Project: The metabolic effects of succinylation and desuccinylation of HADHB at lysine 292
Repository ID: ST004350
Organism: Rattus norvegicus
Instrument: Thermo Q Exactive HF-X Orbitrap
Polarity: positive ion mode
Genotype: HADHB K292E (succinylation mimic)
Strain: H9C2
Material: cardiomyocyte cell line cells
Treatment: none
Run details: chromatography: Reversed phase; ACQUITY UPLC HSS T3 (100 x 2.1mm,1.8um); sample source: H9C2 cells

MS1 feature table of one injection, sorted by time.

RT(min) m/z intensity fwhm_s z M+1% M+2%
0.60 117.5944 1.1e6 3 - - -
0.60 234.1818 1.0e6 3 - - -
0.60 120.7501 9.5e5 4 - - -
0.61 306.1374 4.7e6 4 3 48 -
0.61 377.6762 4.3e6 4 - - -
0.61 215.9940 1.7e6 8 - - -
0.61 109.5971 1.5e6 3 - - -
0.62 278.9539 9.0e6 3 - - -
0.62 360.9569 8.5e6 3 - - -
0.62 200.7655 6.8e6 4 3 30 -
0.62 205.4380 6.1e6 5 - - -
0.62 140.0679 3.5e6 5 - - -
0.62 196.9510 2.5e6 3 - - -
0.62 300.6458 1.4e6 3 - - -
0.63 156.0767 5.5e6 7 - - -
0.63 442.9605 4.8e6 3 - - -
0.63 135.0027 4.8e6 4 - - -
0.63 524.9618 4.8e6 3 - - -
0.63 299.0089 4.0e6 4 - - -
0.63 606.9657 3.1e6 3 - - -
0.63 490.9638 2.7e6 6 - - -
0.63 80.9481 1.8e6 6 - - -
0.65 348.9905 5.9e6 7 - - -
0.65 237.1462 2.3e6 22 - - -
0.66 597.5156 8.8e6 2 - - -
0.66 646.0021 7.8e6 2 - - -
0.66 884.5215 7.1e6 3 - - -
0.66 254.9829 6.7e6 4 - - -
0.66 519.0914 4.2e6 3 - - -
0.66 84.5555 3.9e6 2 - - -
0.66 500.9917 3.9e6 3 - - -
0.66 108.2485 3.5e6 4 - - -
0.66 87.7485 3.4e6 4 - - -
0.66 75.4470 3.1e6 3 - - -
0.66 309.2045 2.9e6 6 - - -
0.66 87.7516 2.8e6 4 - - -
0.66 437.0858 2.7e6 3 - - -
0.66 228.1290 2.6e6 6 - - -
0.66 195.0995 2.6e6 13 - - -
0.66 132.9871 2.5e6 4 - - -
